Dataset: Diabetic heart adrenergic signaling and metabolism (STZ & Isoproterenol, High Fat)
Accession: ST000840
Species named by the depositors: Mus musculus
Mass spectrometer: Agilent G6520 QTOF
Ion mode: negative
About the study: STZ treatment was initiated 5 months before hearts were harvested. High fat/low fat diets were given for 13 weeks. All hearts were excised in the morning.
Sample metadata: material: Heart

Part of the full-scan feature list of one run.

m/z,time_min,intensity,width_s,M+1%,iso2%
291.100,31.63,6.7e2,12,-,-
197.811,31.63,6.6e2,9,-,-
645.447,31.63,5.8e2,48,-,-
214.913,31.64,7.4e2,30,-,-
157.122,31.64,6.7e2,27,-,-
234.926,31.66,1.0e3,19,-,-
846.611,31.66,5.7e2,24,-,-
330.921,31.69,1.3e3,117,-,-
284.270,31.69,5.8e2,9,-,-
443.131,31.71,9.5e2,10,-,-
280.903,31.71,7.5e2,38,-,-
276.933,31.71,7.3e2,39,-,-
828.649,31.71,7.1e2,116,-,-
1122.010,31.73,8.6e2,11,58,-
177.039,31.73,8.4e2,13,-,-
171.140,31.73,6.9e2,18,-,-
330.976,31.74,6.5e2,14,-,-
227.203,31.76,9.2e2,31,-,-
230.919,31.76,7.1e2,21,-,-
188.940,31.76,6.8e2,32,-,-
407.159,31.76,6.7e2,25,-,-
314.905,31.78,8.0e2,37,-,-
325.183,31.78,5.9e2,14,-,-
209.070,31.78,5.7e2,9,-,-
318.882,31.79,7.1e2,48,-,-
1159.992,31.83,1.2e3,226,33,-
284.265,31.84,6.4e2,6,-,-
465.128,31.86,1.1e3,19,40,-
442.135,31.86,8.6e2,23,-,-
289.060,31.88,1.4e3,59,-,-
380.973,31.88,6.0e2,19,-,-
281.248,31.88,5.7e2,12,-,-
241.218,31.89,5.9e2,29,-,-
345.089,31.89,5.8e2,15,-,-
406.163,31.91,1.0e3,17,-,-
645.447,31.93,5.8e2,27,-,-
284.271,31.93,5.8e2,29,-,-
196.907,31.94,1.2e3,22,-,-
293.179,31.94,7.6e2,11,-,-
325.182,31.94,6.0e2,7,-,-
877.953,31.94,5.7e2,20,-,-
265.148,31.96,1.3e3,121,-,-
275.108,31.96,1.1e3,114,-,-
889.962,31.96,7.3e2,46,-,-
233.925,31.98,1.2e3,72,-,-
160.842,31.99,6.0e2,55,-,-
146.030,32.01,9.4e2,6,-,-
174.060,32.01,8.7e2,29,-,-
214.916,32.01,7.8e2,27,-,-
249.037,32.03,7.4e2,15,-,-
327.031,32.03,6.4e2,14,-,-
177.898,32.03,6.2e2,16,-,-
171.138,32.06,7.0e2,21,-,-
325.030,32.07,1.2e3,12,-,-
330.977,32.07,7.5e2,42,-,-
260.921,32.07,7.4e2,40,-,-
367.243,32.09,8.6e2,101,-,-
311.167,32.09,6.0e2,33,-,-
406.159,32.11,1.2e3,88,-,-
111.001,32.11,8.5e2,97,-,-
325.025,32.12,9.3e2,29,-,-
209.068,32.12,5.9e2,23,-,-
177.041,32.14,9.4e2,25,-,-
180.993,32.14,7.4e2,25,-,-
260.918,32.16,7.9e2,23,-,-
280.905,32.16,5.7e2,15,-,-
314.904,32.17,7.5e2,12,-,-
302.928,32.17,6.9e2,22,-,-
276.934,32.17,6.7e2,40,-,-
325.186,32.17,6.6e2,18,-,-
281.247,32.17,5.7e2,10,-,-
637.203,32.19,5.8e2,10,-,-
380.980,32.21,7.8e2,14,-,-
280.984,32.21,6.2e2,24,-,-
480.968,32.22,6.1e2,35,-,-
234.924,32.24,8.8e2,64,-,-
1017.964,32.24,6.8e2,104,-,-
380.902,32.24,6.0e2,16,-,-
422.232,32.26,1.3e3,88,-,-
292.890,32.26,5.8e2,28,-,-
443.133,32.27,1.2e3,47,-,-
271.101,32.27,9.6e2,60,-,-
177.045,32.27,9.3e2,6,-,-
274.881,32.27,5.9e2,24,-,-
230.986,32.29,5.9e2,37,-,-
193.056,32.32,8.1e2,8,-,-
214.914,32.34,6.8e2,30,-,-
120.036,32.36,6.2e2,8,-,-
271.104,32.37,9.1e2,8,-,-
280.983,32.41,7.3e2,18,-,-
173.958,32.41,7.3e2,13,-,-
316.882,32.42,1.3e3,33,-,-
198.953,32.42,1.2e3,10,-,-
318.882,32.44,8.6e2,40,-,-
263.007,32.46,1.2e3,59,-,-
325.187,32.46,7.4e2,8,-,-
380.974,32.46,7.0e2,6,-,-
155.947,32.46,6.0e2,25,-,-
442.136,32.51,1.1e3,73,-,-
938.993,32.51,8.9e2,33,-,-
102.976,32.52,8.1e2,17,-,-
197.808,32.52,7.5e2,31,-,-
389.308,32.52,6.6e2,59,-,-
177.042,32.54,8.9e2,18,-,-
380.977,32.54,7.0e2,29,-,-
325.024,32.56,1.2e3,22,-,-
330.971,32.56,8.3e2,12,-,-
173.961,32.56,7.7e2,10,-,-
174.955,32.56,7.2e2,21,-,-
188.940,32.57,8.3e2,52,-,-
367.243,32.57,7.4e2,35,-,-
241.218,32.57,6.2e2,10,-,-
265.027,32.59,6.0e2,8,-,-
247.050,32.61,1.3e3,28,-,-
196.905,32.61,1.1e3,99,-,-
260.919,32.61,8.1e2,105,-,-
198.955,32.62,1.3e3,89,-,-
174.060,32.62,8.2e2,48,-,-
193.057,32.62,5.8e2,8,-,-
146.030,32.64,1.0e3,11,-,-
291.093,32.64,6.1e2,7,-,-
156.950,32.66,6.6e2,48,-,-
345.089,32.66,6.4e2,30,-,-
314.904,32.67,7.1e2,26,-,-
744.949,32.67,6.8e2,9,-,-
480.971,32.67,5.8e2,22,-,-
249.036,32.69,7.4e2,48,-,-
171.137,32.69,6.3e2,48,-,-
227.200,32.70,6.5e2,11,-,-
637.212,32.70,5.7e2,11,-,-
889.962,32.72,5.9e2,33,-,-
325.029,32.75,1.0e3,11,-,-
230.918,32.77,6.8e2,88,-,-
443.132,32.79,1.2e3,55,-,-
345.081,32.79,6.5e2,10,-,-
329.286,32.79,5.9e2,14,-,-
208.072,32.80,1.3e3,128,-,-
177.041,32.80,8.6e2,36,-,-
392.297,32.80,7.1e2,7,-,-
260.922,32.80,6.5e2,13,-,-
407.163,32.80,6.1e2,17,-,-
292.891,32.82,6.8e2,34,-,-
330.976,32.82,5.8e2,15,-,-
214.915,32.84,7.7e2,16,-,-
160.842,32.84,7.2e2,28,-,-
174.954,32.84,6.7e2,15,-,-
325.183,32.85,6.5e2,7,-,-
176.900,32.87,1.4e3,18,-,-
345.088,32.87,6.2e2,15,-,-
744.953,32.90,6.2e2,101,-,-
138.942,32.92,6.8e2,45,-,-
1161.984,32.92,5.8e2,12,-,-
155.948,32.92,5.8e2,26,-,-
422.231,32.94,1.2e3,44,-,-
289.063,32.97,1.2e3,6,-,-
288.910,32.97,1.1e3,64,-,-
227.203,32.97,7.4e2,13,-,-
284.269,32.97,6.3e2,30,-,-
332.268,32.99,8.0e2,6,-,-
316.882,33.00,1.1e3,88,-,-
233.926,33.00,1.0e3,42,-,-
271.102,33.00,9.6e2,38,-,-
263.008,33.02,1.2e3,29,-,-
325.028,33.02,1.1e3,19,-,-
202.052,33.02,6.5e2,9,-,-
828.653,33.02,5.7e2,7,-,-
230.984,33.04,6.2e2,8,-,-
192.911,33.04,5.7e2,61,-,-
406.161,33.07,1.2e3,26,-,-
285.097,33.07,1.1e3,10,-,-
1010.004,33.07,9.4e2,133,-,-
613.901,33.07,6.3e2,42,-,-
318.880,33.07,6.3e2,6,-,-
141.016,33.10,7.1e2,23,-,-
314.908,33.12,7.9e2,20,-,-
195.811,33.12,7.1e2,12,-,-
174.060,33.14,7.8e2,68,-,-
234.921,33.14,6.8e2,9,-,-
214.917,33.15,6.6e2,9,-,-
174.954,33.15,6.0e2,13,-,-
392.291,33.17,1.1e3,156,-,-
693.974,33.19,6.7e2,53,-,-
273.883,33.19,6.2e2,41,-,-
724.502,33.20,9.2e2,54,-,-
745.927,33.20,6.3e2,83,-,-
302.927,33.20,6.1e2,11,-,-
176.899,33.22,1.3e3,7,-,-
263.006,33.22,1.0e3,8,-,-
291.097,33.22,6.4e2,12,-,-
284.266,33.22,5.9e2,12,-,-
233.043,33.24,1.1e3,13,-,-
465.130,33.24,9.3e2,23,-,-
249.040,33.25,8.1e2,7,-,-
281.251,33.25,6.7e2,10,-,-
380.976,33.27,7.3e2,55,-,-
174.957,33.30,7.3e2,9,-,-
430.978,33.30,6.0e2,17,-,-
1017.955,33.30,6.0e2,5,-,-
263.010,33.32,6.9e2,6,-,-
195.810,33.32,6.7e2,8,-,-
